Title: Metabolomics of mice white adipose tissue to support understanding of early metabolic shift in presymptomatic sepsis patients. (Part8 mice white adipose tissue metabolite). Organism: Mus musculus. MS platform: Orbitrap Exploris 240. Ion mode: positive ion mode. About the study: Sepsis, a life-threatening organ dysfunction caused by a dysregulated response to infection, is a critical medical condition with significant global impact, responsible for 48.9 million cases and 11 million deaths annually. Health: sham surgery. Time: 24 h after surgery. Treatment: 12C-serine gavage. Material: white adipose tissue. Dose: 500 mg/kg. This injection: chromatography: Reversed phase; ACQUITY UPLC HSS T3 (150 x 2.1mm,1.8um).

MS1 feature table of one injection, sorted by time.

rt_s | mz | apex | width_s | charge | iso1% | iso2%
422 | 84.960 | 1.9e5 | 63 | - | - | -
422 | 99.044 | 1.4e5 | 21 | - | - | -
422 | 474.291 | 1.3e5 | 3 | - | - | -
422 | 143.118 | 1.1e5 | 3 | - | - | -
422 | 230.183 | 6.0e4 | 9 | - | - | -
422 | 70.065 | 5.9e4 | 9 | - | - | -
423 | 212.176 | 3.6e5 | 3 | - | - | -
423 | 266.223 | 2.5e5 | 2 | - | - | -
423 | 249.170 | 1.2e5 | 5 | - | - | -
423 | 231.159 | 1.1e5 | 5 | - | - | -
423 | 111.117 | 4.2e5 | 3 | - | - | -
423 | 69.070 | 3.0e5 | 3 | - | - | -
423 | 141.091 | 2.7e5 | 15 | - | - | -
423 | 158.118 | 2.3e5 | 4 | - | - | -
423 | 276.126 | 2.2e5 | 3 | - | - | -
423 | 213.110 | 1.9e5 | 4 | - | - | -
423 | 166.123 | 1.6e5 | 3 | - | - | -
423 | 342.249 | 1.3e5 | 5 | - | - | -
423 | 271.115 | 1.1e5 | 7 | - | - | -
423 | 116.071 | 1.1e5 | 34 | - | - | -
423 | 181.085 | 1.0e5 | 7 | - | - | -
423 | 294.119 | 8.7e4 | 3 | - | - | -
423 | 243.122 | 7.7e4 | 24 | - | - | -
423 | 251.126 | 6.9e4 | 6 | - | - | -
423 | 83.049 | 6.3e4 | 7 | - | - | -
423 | 166.086 | 5.9e4 | 24 | - | - | -
423 | 168.102 | 5.5e4 | 9 | - | - | -
423 | 271.152 | 5.4e4 | 5 | - | - | -
423 | 283.153 | 5.3e4 | 6 | - | - | -
424 | 364.233 | 5.7e5 | 3 | - | - | -
424 | 123.080 | 1.9e5 | 36 | - | - | -
424 | 221.138 | 1.3e5 | 4 | - | - | -
424 | 228.159 | 1.1e5 | 3 | - | - | -
425 | 453.344 | 4.3e5 | 3 | 1 | 24 | -
425 | 347.204 | 1.8e5 | 4 | - | - | -
425 | 225.148 | 6.3e4 | 7 | - | - | -
425 | 339.228 | 2.1e5 | 3 | - | - | -
425 | 846.366 | 1.0e5 | 3 | - | - | -
425 | 253.142 | 7.0e4 | 9 | - | - | -
425 | 97.101 | 5.9e4 | 8 | - | - | -
426 | 846.066 | 2.3e5 | 5 | - | - | -
426 | 769.242 | 2.1e5 | 5 | - | - | -
426 | 846.167 | 2.0e5 | 4 | - | - | -
426 | 769.333 | 1.8e5 | 3 | - | - | -
426 | 769.426 | 1.7e5 | 3 | 1 | 63 | -
426 | 769.517 | 1.1e5 | 3 | - | - | -
426 | 245.138 | 3.7e5 | 3 | - | - | -
426 | 769.152 | 2.7e5 | 4 | - | - | -
426 | 846.269 | 2.2e5 | 4 | - | - | -
426 | 845.965 | 2.0e5 | 4 | - | - | -
426 | 207.099 | 1.8e5 | 5 | - | - | -
426 | 285.131 | 1.7e5 | 3 | - | - | -
426 | 141.102 | 1.1e5 | 34 | - | - | -
426 | 770.608 | 8.9e4 | 3 | - | - | -
426 | 211.094 | 8.2e4 | 26 | - | - | -
426 | 940.072 | 7.8e4 | 3 | - | - | -
426 | 190.077 | 7.3e4 | 10 | - | - | -
427 | 306.155 | 2.9e5 | 3 | - | - | -
427 | 343.136 | 1.8e5 | 3 | - | - | -
427 | 139.112 | 1.4e5 | 18 | - | - | -
427 | 311.110 | 1.4e5 | 3 | - | - | -
427 | 386.275 | 1.3e5 | 5 | - | - | -
427 | 313.126 | 9.6e4 | 3 | - | - | -
427 | 378.813 | 7.4e4 | 12 | - | - | -
428 | 184.133 | 2.7e5 | 3 | - | - | -
428 | 181.122 | 1.6e5 | 17 | - | - | -
428 | 87.080 | 1.6e5 | 33 | - | - | -
428 | 229.107 | 1.4e5 | 3 | - | - | -
428 | 939.961 | 1.2e5 | 3 | - | - | -
428 | 199.133 | 1.0e5 | 16 | - | - | -
428 | 147.080 | 8.8e4 | 5 | - | - | -
428 | 335.134 | 6.0e5 | 3 | - | - | -
428 | 229.143 | 5.5e5 | 3 | - | - | -
428 | 301.162 | 3.2e5 | 3 | - | - | -
428 | 277.141 | 2.9e5 | 3 | - | - | -
428 | 269.136 | 2.9e5 | 5 | - | - | -
428 | 128.107 | 2.2e5 | 5 | - | - | -
428 | 249.110 | 1.5e5 | 4 | - | - | -
428 | 845.868 | 1.3e5 | 6 | - | - | -
428 | 149.096 | 1.2e5 | 11 | - | - | -
428 | 246.170 | 1.2e5 | 7 | - | - | -
428 | 308.900 | 1.2e5 | 35 | - | - | -
428 | 123.092 | 8.4e4 | 17 | - | - | -
428 | 86.060 | 7.2e4 | 18 | - | - | -
428 | 258.170 | 7.1e4 | 12 | - | - | -
428 | 246.862 | 6.6e4 | 15 | - | - | -
429 | 380.191 | 1.5e5 | 3 | - | - | -
429 | 157.086 | 1.3e5 | 6 | - | - | -
429 | 430.301 | 1.1e5 | 4 | - | - | -
429 | 131.961 | 8.6e4 | 33 | - | - | -
430 | 107.085 | 5.0e5 | 6 | - | - | -
430 | 241.141 | 4.7e5 | 4 | - | - | -
430 | 186.149 | 2.6e5 | 4 | - | - | -
430 | 208.132 | 1.0e5 | 5 | - | - | -
430 | 88.112 | 9.3e4 | 33 | - | - | -
430 | 98.096 | 8.1e4 | 15 | - | - | -
430 | 177.090 | 7.4e4 | 5 | - | - | -
430 | 191.104 | 3.4e5 | 4 | - | - | -
430 | 163.075 | 2.8e5 | 4 | - | - | -
430 | 168.138 | 2.4e5 | 5 | - | - | -
430 | 299.149 | 2.1e5 | 3 | - | - | -
430 | 165.076 | 1.6e5 | 3 | - | - | -
430 | 304.175 | 1.4e5 | 35 | - | - | -
430 | 113.096 | 1.4e5 | 14 | - | - | -
430 | 135.080 | 1.3e5 | 3 | - | - | -
430 | 72.081 | 1.3e5 | 35 | - | - | -
430 | 119.085 | 1.1e5 | 11 | - | - | -
430 | 450.825 | 9.3e4 | 17 | - | - | -
430 | 158.096 | 9.2e4 | 6 | - | - | -
430 | 283.175 | 8.9e4 | 33 | - | - | -
430 | 129.052 | 7.7e4 | 15 | - | - | -
430 | 217.068 | 7.7e4 | 18 | - | - | -
430 | 282.883 | 6.5e4 | 19 | - | - | -
431 | 599.380 | 5.7e5 | 3 | 2 | 54 | -
431 | 169.122 | 4.4e5 | 7 | - | - | -
431 | 81.070 | 2.3e5 | 6 | - | - | -
431 | 308.194 | 1.6e5 | 3 | - | - | -
431 | 197.117 | 1.4e5 | 17 | - | - | -
431 | 185.165 | 1.2e5 | 3 | - | - | -
431 | 83.060 | 1.1e5 | 33 | - | - | -
431 | 279.159 | 1.0e5 | 14 | - | - | -
431 | 283.263 | 8.5e4 | 33 | - | - | -
431 | 146.118 | 7.6e4 | 30 | - | - | -
432 | 621.393 | 5.3e5 | 3 | 2 | 59 | -
432 | 194.117 | 2.1e5 | 7 | - | - | -
432 | 213.160 | 8.2e4 | 3 | - | - | -
432 | 290.160 | 7.6e4 | 3 | - | - | -
432 | 175.090 | 6.9e4 | 4 | - | - | -
432 | 378.813 | 6.8e4 | 3 | - | - | -
432 | 228.149 | 3.6e5 | 3 | - | - | -
432 | 320.170 | 1.6e5 | 3 | - | - | -
432 | 99.080 | 1.2e5 | 11 | - | - | -
432 | 163.112 | 8.8e4 | 3 | - | - | -
432 | 205.086 | 8.4e4 | 17 | - | - | -
432 | 267.925 | 8.3e4 | 17 | - | - | -
433 | 643.407 | 3.6e5 | 3 | 2 | 73 | -
433 | 117.091 | 3.4e5 | 7 | - | - | -
433 | 434.275 | 2.9e5 | 3 | - | - | -
433 | 207.159 | 2.9e5 | 5 | - | - | -
433 | 175.133 | 1.6e5 | 5 | - | - | -
433 | 233.175 | 9.9e4 | 10 | - | - | -
434 | 233.115 | 3.7e5 | 3 | - | - | -
434 | 665.419 | 3.3e5 | 3 | 2 | 65 | -
434 | 145.101 | 2.3e5 | 3 | - | - | -
434 | 97.065 | 1.4e5 | 34 | - | - | -
434 | 121.101 | 1.2e5 | 16 | - | - | -
434 | 121.050 | 5.4e5 | 3 | - | - | -
434 | 101.060 | 4.1e5 | 6 | - | - | -
434 | 687.433 | 2.5e5 | 3 | - | - | -
434 | 235.154 | 2.0e5 | 4 | - | - | -
434 | 131.107 | 1.7e5 | 5 | - | - | -
434 | 180.102 | 1.1e5 | 5 | - | - | -
434 | 239.126 | 8.9e4 | 19 | - | - | -
435 | 98.984 | 3.5e5 | 3 | - | - | -
435 | 478.975 | 2.1e5 | 3 | - | - | -
435 | 236.907 | 1.6e5 | 32 | - | - | -
435 | 225.148 | 1.3e5 | 7 | - | - | -
435 | 295.152 | 1.0e5 | 3 | - | - | -
435 | 210.110 | 7.6e4 | 5 | - | - | -
436 | 336.165 | 5.1e5 | 3 | - | - | -
436 | 791.919 | 3.6e5 | 3 | - | - | -
436 | 836.865 | 3.5e5 | 3 | - | - | -
436 | 493.650 | 2.2e5 | 3 | - | - | -
436 | 836.805 | 2.1e5 | 3 | - | - | -
436 | 460.780 | 9.3e4 | 5 | - | - | -
436 | 163.060 | 5.9e5 | 3 | - | - | -
436 | 93.070 | 5.1e5 | 3 | - | - | -
436 | 225.018 | 4.6e5 | 3 | - | - | -
436 | 189.037 | 4.3e5 | 3 | - | - | -
436 | 753.476 | 4.1e5 | 3 | - | - | -
436 | 133.065 | 4.1e5 | 3 | - | - | -
436 | 201.089 | 3.8e5 | 3 | - | - | -
436 | 142.123 | 3.0e5 | 3 | - | - | -
436 | 193.122 | 2.7e5 | 3 | - | - | -
436 | 199.169 | 1.3e5 | 17 | - | - | -
437 | 189.112 | 6.0e5 | 5 | - | - | -
437 | 203.128 | 5.8e5 | 3 | - | - | -
437 | 202.144 | 5.1e5 | 3 | - | - | -
437 | 171.102 | 4.9e5 | 3 | - | - | -
437 | 793.133 | 2.5e5 | 4 | - | - | -
437 | 200.107 | 2.0e5 | 5 | - | - | -
438 | 123.117 | 4.5e5 | 11 | - | - | -
438 | 149.060 | 4.4e5 | 3 | - | - | -
438 | 793.081 | 3.6e5 | 5 | - | - | -
439 | 837.256 | 3.9e5 | 6 | - | - | -
440 | 83.086 | 5.9e5 | 5 | - | - | -
440 | 195.099 | 5.9e5 | 4 | - | - | -
440 | 751.616 | 4.9e5 | 4 | - | - | -
440 | 173.117 | 4.6e5 | 7 | - | - | -
440 | 154.123 | 3.9e5 | 3 | - | - | -
440 | 792.758 | 2.9e5 | 5 | - | - | -
440 | 137.096 | 2.2e5 | 6 | - | - | -
440 | 383.264 | 3.6e5 | 4 | - | - | -
442 | 87.044 | 2.0e5 | 7 | - | - | -
443 | 186.149 | 5.8e5 | 5 | - | - | -
444 | 165.127 | 5.9e5 | 3 | - | - | -
444 | 85.065 | 4.7e5 | 3 | - | - | -
444 | 147.117 | 4.5e5 | 2 | - | - | -
444 | 341.244 | 4.4e5 | 3 | - | - | -
444 | 215.164 | 2.8e5 | 3 | - | - | -
444 | 119.086 | 6.1e5 | 3 | - | - | -
444 | 225.043 | 5.9e5 | 3 | - | - | -
444 | 113.096 | 5.0e5 | 3 | - | - | -
444 | 147.080 | 2.5e5 | 3 | - | - | -
444 | 165.091 | 2.4e5 | 8 | - | - | -
446 | 187.133 | 3.1e5 | 3 | - | - | -
446 | 209.115 | 1.6e5 | 3 | - | - | -
446 | 273.133 | 6.0e5 | 3 | - | - | -
446 | 277.128 | 4.6e5 | 3 | - | - | -
446 | 136.022 | 1.7e5 | 7 | - | - | -
447 | 219.138 | 3.6e5 | 4 | - | - | -
448 | 219.047 | 6.1e5 | 2 | - | - | -
448 | 326.254 | 1.7e5 | 3 | - | - | -
450 | 255.157 | 5.6e5 | 3 | - | - | -
450 | 155.143 | 4.3e5 | 3 | - | - | -
450 | 770.837 | 4.3e5 | 3 | - | - | -
450 | 163.112 | 2.9e5 | 3 | - | - | -
450 | 215.164 | 2.0e5 | 3 | - | - | -
450 | 125.096 | 1.6e5 | 13 | - | - | -
450 | 771.239 | 4.0e5 | 4 | - | - | -
450 | 770.638 | 2.3e5 | 3 | - | - | -
450 | 195.101 | 2.2e5 | 3 | - | - | -
452 | 293.196 | 4.7e5 | 4 | - | - | -
452 | 215.128 | 2.0e5 | 3 | - | - | -
452 | 100.076 | 2.4e5 | 19 | - | - | -
452 | 253.142 | 1.6e5 | 15 | - | - | -
452 | 226.141 | 1.5e5 | 15 | - | - | -
452 | 308.900 | 1.4e5 | 6 | - | - | -
453 | 88.022 | 4.7e5 | 3 | - | - | -
453 | 241.142 | 1.7e5 | 5 | - | - | -
454 | 249.112 | 3.4e5 | 3 | - | - | -
454 | 223.169 | 1.9e5 | 11 | - | - | -
454 | 179.064 | 1.5e5 | 11 | - | - | -
455 | 315.134 | 4.9e5 | 3 | - | - | -
456 | 179.143 | 2.9e5 | 13 | - | - | -
456 | 215.164 | 2.6e5 | 10 | - | - | -
456 | 259.201 | 2.4e5 | 3 | - | - | -
456 | 69.070 | 1.5e5 | 5 | - | - | -
457 | 417.265 | 5.7e5 | 3 | - | - | -
457 | 167.091 | 2.0e5 | 19 | - | - | -
457 | 882.174 | 1.7e5 | 4 | - | - | -
458 | 99.044 | 5.1e5 | 3 | - | - | -
458 | 238.178 | 4.0e5 | 3 | - | - | -
458 | 225.110 | 3.8e5 | 3 | - | - | -
458 | 217.143 | 3.3e5 | 3 | - | - | -
458 | 101.096 | 1.8e5 | 11 | - | - | -
458 | 153.091 | 1.4e5 | 4 | - | - | -
458 | 123.080 | 2.7e5 | 32 | - | - | -
459 | 237.148 | 1.3e5 | 5 | - | - | -
460 | 571.356 | 5.6e5 | 3 | - | - | -
460 | 271.190 | 2.5e5 | 8 | - | - | -
460 | 229.143 | 2.1e5 | 5 | - | - | -
460 | 187.133 | 5.7e5 | 3 | - | - | -
460 | 137.096 | 3.5e5 | 4 | - | - | -
460 | 201.148 | 3.5e5 | 7 | - | - | -
460 | 209.115 | 3.4e5 | 3 | - | - | -
460 | 173.117 | 2.9e5 | 14 | - | - | -
460 | 232.191 | 2.2e5 | 4 | - | - | -
460 | 311.183 | 2.0e5 | 5 | - | - | -
460 | 196.170 | 1.5e5 | 16 | - | - | -
461 | 337.116 | 5.2e5 | 3 | - | - | -
461 | 279.204 | 3.5e5 | 3 | - | - | -
461 | 536.406 | 2.7e5 | 3 | - | - | -
461 | 256.191 | 2.6e5 | 5 | - | - | -
461 | 389.251 | 2.1e5 | 3 | - | - | -
461 | 141.102 | 1.7e5 | 9 | - | - | -
461 | 136.022 | 1.2e5 | 4 | - | - | -
462 | 261.110 | 3.1e5 | 3 | - | - | -
462 | 153.127 | 2.4e5 | 3 | - | - | -
462 | 283.263 | 2.1e5 | 7 | - | - | -
462 | 117.091 | 1.7e5 | 3 | - | - | -
462 | 226.951 | 1.4e5 | 15 | - | - | -
462 | 251.164 | 1.3e5 | 6 | - | - | -
462 | 239.128 | 4.1e5 | 3 | - | - | -
462 | 436.254 | 2.0e5 | 3 | - | - | -
462 | 130.963 | 1.4e5 | 5 | - | - | -
462 | 185.154 | 1.4e5 | 3 | - | - | -
463 | 314.850 | 3.2e5 | 90 | - | - | -
463 | 257.211 | 2.3e5 | 17 | - | - | -
463 | 200.164 | 4.9e5 | 3 | - | - | -
463 | 267.195 | 4.8e5 | 4 | - | - | -
463 | 273.110 | 4.6e5 | 3 | - | - | -
463 | 235.169 | 2.5e5 | 3 | - | - | -
463 | 682.290 | 2.1e5 | 8 | - | - | -
463 | 353.266 | 1.9e5 | 7 | - | - | -
463 | 419.316 | 1.7e5 | 6 | - | - | -
464 | 381.298 | 2.1e5 | 8 | - | - | -
465 | 287.149 | 4.4e5 | 5 | - | - | -
465 | 213.149 | 3.4e5 | 11 | - | - | -
465 | 353.230 | 2.7e5 | 6 | - | - | -
465 | 199.180 | 5.8e5 | 3 | - | - | -
465 | 203.086 | 4.2e5 | 7 | - | - | -
465 | 348.274 | 4.2e5 | 4 | - | - | -
465 | 151.148 | 3.5e5 | 5 | - | - | -
465 | 97.065 | 2.1e5 | 23 | - | - | -
465 | 141.091 | 1.8e5 | 37 | - | - | -
466 | 477.366 | 6.1e5 | 3 | - | - | -
466 | 95.085 | 6.0e5 | 7 | - | - | -
466 | 97.101 | 4.3e5 | 3 | - | - | -
466 | 133.101 | 4.0e5 | 3 | - | - | -
466 | 210.185 | 3.4e5 | 3 | - | - | -
466 | 295.227 | 2.3e5 | 8 | - | - | -
466 | 121.101 | 2.1e5 | 30 | - | - | -
466 | 115.075 | 2.1e5 | 10 | - | - | -
466 | 139.112 | 2.0e5 | 16 | - | - | -
466 | 85.065 | 2.0e5 | 22 | - | - | -
466 | 118.979 | 1.9e5 | 76 | - | - | -
467 | 127.112 | 4.6e5 | 3 | - | - | -
467 | 821.670 | 4.1e5 | 2 | - | - | -
467 | 243.159 | 2.1e5 | 5 | - | - | -
467 | 255.159 | 5.0e5 | 5 | - | - | -
468 | 195.138 | 4.5e5 | 7 | - | - | -
468 | 617.356 | 3.6e5 | 3 | - | - | -
468 | 255.195 | 2.4e5 | 5 | - | - | -
468 | 117.091 | 1.6e5 | 27 | - | - | -
469 | 259.130 | 4.5e5 | 3 | - | - | -
469 | 179.064 | 2.1e5 | 29 | - | - | -
469 | 175.112 | 5.3e5 | 3 | - | - | -
469 | 552.330 | 4.7e5 | 5 | - | - | -
469 | 191.164 | 4.5e5 | 3 | - | - | -
469 | 183.138 | 3.0e5 | 13 | - | - | -
469 | 260.222 | 2.9e5 | 3 | - | - | -
469 | 251.164 | 1.5e5 | 28 | - | - | -
469 | 133.086 | 1.3e5 | 58 | - | - | -
469 | 388.254 | 1.1e5 | 5 | - | - | -
470 | 237.079 | 5.7e5 | 3 | - | - | -
470 | 264.055 | 4.9e5 | 3 | - | - | -
470 | 215.164 | 4.2e5 | 5 | - | - | -
470 | 207.032 | 3.0e5 | 3 | - | - | -
470 | 271.190 | 1.7e5 | 3 | - | - | -
470 | 229.143 | 1.4e5 | 3 | - | - | -
470 | 151.112 | 1.4e5 | 45 | - | - | -
470 | 365.303 | 1.1e5 | 3 | - | - | -
471 | 241.141 | 5.8e5 | 3 | - | - | -
471 | 240.196 | 5.4e5 | 3 | - | - | -
471 | 201.149 | 4.7e5 | 3 | - | - | -
471 | 212.165 | 1.4e5 | 9 | - | - | -
471 | 200.165 | 1.4e5 | 8 | - | - | -
471 | 153.091 | 1.3e5 | 3 | - | - | -
471 | 81.070 | 5.2e5 | 3 | - | - | -
471 | 237.147 | 4.1e5 | 7 | - | - | -
471 | 304.894 | 3.8e5 | 86 | - | - | -
471 | 100.076 | 3.2e5 | 7 | - | - | -
471 | 137.133 | 2.8e5 | 4 | - | - | -
471 | 87.077 | 2.0e5 | 18 | - | - | -
471 | 99.044 | 2.0e5 | 3 | - | - | -
471 | 226.141 | 1.3e5 | 57 | - | - | -
472 | 102.091 | 3.2e5 | 5 | - | - | -
472 | 247.133 | 2.7e5 | 3 | - | - | -
472 | 185.154 | 2.2e5 | 7 | - | - | -
473 | 268.238 | 2.6e5 | 4 | - | - | -
473 | 281.174 | 2.1e5 | 9 | - | - | -
473 | 153.127 | 1.7e5 | 14 | - | - | -
473 | 240.096 | 1.6e5 | 19 | - | - | -
473 | 83.060 | 1.3e5 | 57 | - | - | -
473 | 348.990 | 6.1e5 | 3 | - | - | -
473 | 98.984 | 5.6e5 | 3 | - | - | -
473 | 254.994 | 5.2e5 | 3 | - | - | -
473 | 176.989 | 4.6e5 | 3 | - | - | -
473 | 382.837 | 2.7e5 | 85 | - | - | -
473 | 358.050 | 1.7e5 | 3 | - | - | -
473 | 172.152 | 1.6e5 | 56 | - | - | -
473 | 88.112 | 1.2e5 | 3 | - | - | -
473 | 146.081 | 1.0e5 | 9 | - | - | -
474 | 392.228 | 4.7e5 | 3 | - | - | -
474 | 226.123 | 2.7e5 | 3 | - | - | -
474 | 207.174 | 1.8e5 | 11 | - | - | -
474 | 223.117 | 1.5e5 | 59 | - | - | -
475 | 244.206 | 4.1e5 | 3 | - | - | -
475 | 415.211 | 2.7e5 | 3 | - | - | -
475 | 193.122 | 1.5e5 | 29 | - | - | -
475 | 308.186 | 4.6e5 | 3 | - | - | -
475 | 179.143 | 1.6e5 | 24 | - | - | -
475 | 247.227 | 1.0e5 | 6 | - | - | -
476 | 266.139 | 4.6e5 | 4 | - | - | -
476 | 210.185 | 2.5e5 | 3 | - | - | -
476 | 543.260 | 1.9e5 | 3 | - | - | -
476 | 231.138 | 1.0e5 | 3 | - | - | -
477 | 242.211 | 5.3e5 | 4 | - | - | -
477 | 264.193 | 2.1e5 | 3 | - | - | -
477 | 194.115 | 1.9e5 | 59 | - | - | -
477 | 278.888 | 1.9e5 | 59 | - | - | -
477 | 286.201 | 1.7e5 | 4 | - | - | -
477 | 181.159 | 1.5e5 | 8 | - | - | -
477 | 102.128 | 1.4e5 | 5 | - | - | -
477 | 300.202 | 9.7e4 | 8 | - | - | -
477 | 236.907 | 3.2e5 | 87 | - | - | -
477 | 283.190 | 1.5e5 | 3 | - | - | -
478 | 396.274 | 3.7e5 | 3 | - | - | -
478 | 263.164 | 2.6e5 | 7 | - | - | -
478 | 163.075 | 1.8e5 | 6 | - | - | -
478 | 271.227 | 1.1e5 | 8 | - | - | -
479 | 97.101 | 5.4e5 | 3 | - | - | -
479 | 277.179 | 3.5e5 | 5 | - | - | -
479 | 179.107 | 2.6e5 | 5 | - | - | -
479 | 311.185 | 2.4e5 | 3 | - | - | -
479 | 221.117 | 1.5e5 | 5 | - | - | -
479 | 71.086 | 1.4e5 | 52 | - | - | -
479 | 282.883 | 1.2e5 | 6 | - | - | -
479 | 120.102 | 1.2e5 | 53 | - | - | -
